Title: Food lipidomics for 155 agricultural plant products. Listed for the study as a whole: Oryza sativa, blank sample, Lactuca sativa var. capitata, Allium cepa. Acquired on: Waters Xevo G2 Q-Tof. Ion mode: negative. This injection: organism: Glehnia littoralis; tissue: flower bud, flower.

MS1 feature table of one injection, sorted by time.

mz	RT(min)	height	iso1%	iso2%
929.6992	6.51	3.4e2	-	-
733.6407	6.51	5.2e2	-	-
739.4572	6.51	3.8e2	-	-
887.6871	6.51	3.4e2	-	-
762.4808	6.51	3.2e2	-	-
130.0414	6.51	2.0e2	-	-
811.5987	6.52	4.2e2	-	-
856.6754	6.52	2.7e2	-	-
877.6542	6.52	2.5e2	-	-
159.9769	6.52	2.7e2	-	-
904.6854	6.52	2.0e2	-	-
802.5451	6.53	3.7e2	-	-
767.6096	6.53	3.3e2	-	-
935.5961	6.53	5.5e2	-	-
795.3896	6.53	2.5e2	-	-
874.6787	6.53	2.2e2	-	-
902.6624	6.54	3.9e2	-	-
148.0497	6.54	2.2e2	-	-
137.0206	6.54	2.0e2	-	-
826.6320	6.54	4.6e2	-	-
856.6655	6.54	4.2e2	-	-
915.6904	6.54	3.4e2	-	-
793.4229	6.54	2.9e2	-	-
928.7030	6.54	4.4e2	-	-
840.6421	6.54	3.0e2	-	-
904.6689	6.54	2.2e2	-	-
123.0584	6.54	2.0e2	-	-
219.8404	6.55	5.7e2	-	-
1443.9105	6.55	5.2e2	-	-
607.4844	6.55	3.5e2	47	-
693.4647	6.55	3.1e2	-	-
136.0498	6.56	4.0e2	-	-
758.4646	6.56	4.0e2	-	-
917.6913	6.56	2.4e2	-	-
187.9395	6.56	3.4e2	-	-
735.4616	6.56	2.2e2	-	-
760.4750	6.57	5.8e2	-	-
546.5010	6.57	6.8e2	-	-
191.0182	6.57	3.2e2	-	-
795.4505	6.57	2.3e2	-	-
588.5160	6.57	8.5e2	-	-
885.6733	6.57	6.2e2	-	-
693.4508	6.57	5.0e2	-	-
159.9733	6.57	3.9e2	-	-
200.8567	6.57	3.0e2	-	-
764.6125	6.57	2.9e2	-	-
195.8108	6.58	7.1e2	-	-
101.9326	6.58	2.8e2	-	-
797.4660	6.58	2.2e2	-	-
763.6020	6.59	5.6e2	-	-
148.0484	6.59	5.5e2	-	-
589.5190	6.59	5.1e2	-	-
465.4790	6.59	3.7e2	-	-
771.3961	6.59	2.6e2	-	-
197.8109	6.59	7.4e2	-	-
769.4257	6.59	3.9e2	-	-
747.4866	6.59	2.2e2	-	-
115.9189	6.59	2.3e2	-	-
106.0397	6.59	2.0e2	-	-
142.8796	6.60	5.8e2	-	-
136.0553	6.60	3.3e2	-	-
159.9809	6.60	3.0e2	-	-
830.5855	6.60	2.7e2	-	-
1051.7332	6.60	2.2e2	-	-
121.0399	6.60	2.0e2	-	-
731.6437	6.60	8.1e2	69	-
730.6409	6.60	4.0e2	-	-
146.8765	6.60	3.1e2	-	-
756.4356	6.60	2.9e2	-	-
199.8079	6.61	3.0e2	-	-
856.6730	6.61	2.8e2	-	-
545.4208	6.61	4.2e2	-	-
758.6636	6.61	4.0e2	-	-
693.4392	6.61	3.6e2	-	-
879.6699	6.61	3.4e2	-	-
197.8070	6.62	4.1e2	-	-
670.4554	6.62	2.2e2	-	-
322.7153	6.62	6.5e2	-	-
758.4586	6.62	5.4e2	-	-
947.7241	6.62	4.0e2	-	-
135.0382	6.62	3.2e2	-	-
878.6644	6.62	8.1e2	-	-
324.7140	6.62	3.9e2	-	-
674.4757	6.62	3.4e2	-	-
929.7040	6.62	2.8e2	-	-
730.6633	6.63	7.2e2	-	-
904.6916	6.63	4.7e2	-	-
1443.9354	6.63	3.8e2	-	-
926.7054	6.63	2.2e2	-	-
915.6819	6.63	6.5e2	-	-
452.4589	6.63	3.8e2	-	-
669.4443	6.63	3.6e2	-	-
736.4747	6.63	3.1e2	-	-
741.6884	6.64	5.8e2	-	-
890.7009	6.64	2.7e2	-	-
142.8826	6.64	4.7e2	-	-
191.0216	6.65	4.1e2	-	-
928.6967	6.65	3.8e2	-	-
880.6750	6.65	3.0e2	-	-
949.7067	6.65	2.8e2	-	-
319.2261	6.65	2.7e2	-	-
917.7013	6.65	2.5e2	-	-
733.6518	6.65	2.0e2	-	-
771.4046	6.65	3.3e2	-	-
116.9238	6.65	2.9e2	-	-
803.6198	6.65	2.0e2	-	-
180.8398	6.65	9.2e2	-	-
758.4637	6.65	6.2e2	37	-
669.4588	6.65	5.1e2	-	-
693.4549	6.65	3.5e2	-	-
700.5006	6.66	7.6e2	41	-
879.6686	6.66	6.9e2	-	-
878.6764	6.66	6.8e2	-	-
142.8864	6.66	2.3e2	-	-
734.4639	6.66	5.9e2	-	-
789.6080	6.66	5.7e2	-	-
914.6797	6.66	3.8e2	-	-
959.7595	6.66	3.0e2	-	-
890.7164	6.66	2.8e2	-	-
769.4388	6.67	3.8e2	-	-
913.7352	6.67	3.6e2	-	-
793.4362	6.67	2.1e2	-	-
144.8803	6.67	6.8e2	-	-
157.0538	6.67	3.4e2	-	-
1086.7957	6.67	2.9e2	-	-
870.6292	6.67	2.4e2	-	-
1198.8397	6.67	2.2e2	-	-
780.4542	6.67	2.2e2	-	-
725.5746	6.68	3.4e2	-	-
771.3865	6.68	2.0e2	-	-
931.7091	6.68	2.0e2	-	-
1085.7783	6.68	4.4e2	-	-
583.4352	6.68	3.7e2	-	-
452.4566	6.68	2.1e2	-	-
299.2035	6.69	8.5e2	-	-
199.8030	6.69	4.6e2	-	-
974.7446	6.69	3.9e2	-	-
159.9801	6.69	3.0e2	-	-
221.8430	6.69	2.6e2	-	-
725.5621	6.69	2.3e2	-	-
905.6854	6.69	4.2e2	-	-
485.2865	6.69	3.0e2	-	-
914.6910	6.70	7.2e2	-	-
795.4249	6.70	4.3e2	-	-
799.4205	6.70	3.7e2	-	-
735.4773	6.70	2.9e2	-	-
1447.9522	6.70	3.8e2	-	-
451.4509	6.70	6.8e2	-	-
1173.8442	6.70	3.4e2	-	-
124.0521	6.70	3.0e2	-	-
759.4593	6.70	2.1e2	-	-
144.8839	6.71	8.0e2	-	-
739.4543	6.72	6.4e2	-	-
931.6876	6.72	3.2e2	-	-
133.0380	6.72	2.6e2	-	-
123.0563	6.72	2.4e2	-	-
116.0233	6.72	2.4e2	-	-
107.0270	6.72	2.1e2	-	-
948.7163	6.73	5.4e2	-	-
913.6794	6.73	3.3e2	-	-
1269.8394	6.73	3.1e2	-	-
1467.9250	6.73	3.1e2	-	-
723.4901	6.73	2.0e2	-	-
958.7347	6.73	8.2e2	-	-
975.7260	6.74	3.4e2	-	-
148.0498	6.74	3.2e2	-	-
531.4388	6.74	2.1e2	-	-
199.8059	6.74	4.9e2	-	-
106.0409	6.74	3.0e2	-	-
727.5239	6.74	6.4e2	-	-
1448.9616	6.74	4.1e2	-	-
134.0365	6.74	4.0e2	-	-
781.4600	6.74	2.8e2	50	-
932.7069	6.75	2.3e2	-	-
219.8457	6.75	5.2e2	-	-
757.4472	6.75	5.1e2	-	-
123.0584	6.75	2.1e2	-	-
1447.9554	6.76	7.2e2	-	-
763.5069	6.76	2.2e2	-	-
693.4375	6.76	5.2e2	-	-
148.0541	6.76	2.1e2	-	-
709.5408	6.76	2.0e2	-	-
959.7437	6.77	5.0e2	-	-
941.7208	6.77	3.0e2	-	-
795.3892	6.77	2.2e2	-	-
914.6604	6.77	2.2e2	-	-
299.2006	6.77	7.6e2	-	-
701.5066	6.78	3.7e2	-	-
142.8846	6.78	2.8e2	-	-
760.4720	6.78	2.4e2	-	-
722.4779	6.79	4.5e2	-	-
116.9318	6.79	2.2e2	-	-
802.5661	6.79	4.1e2	-	-
868.6689	6.79	2.9e2	-	-
146.9633	6.80	4.1e2	-	-
756.4251	6.80	2.5e2	-	-
124.0556	6.80	2.4e2	-	-
771.4334	6.80	2.0e2	-	-
958.7420	6.81	4.0e2	-	-
159.9769	6.81	2.3e2	-	-
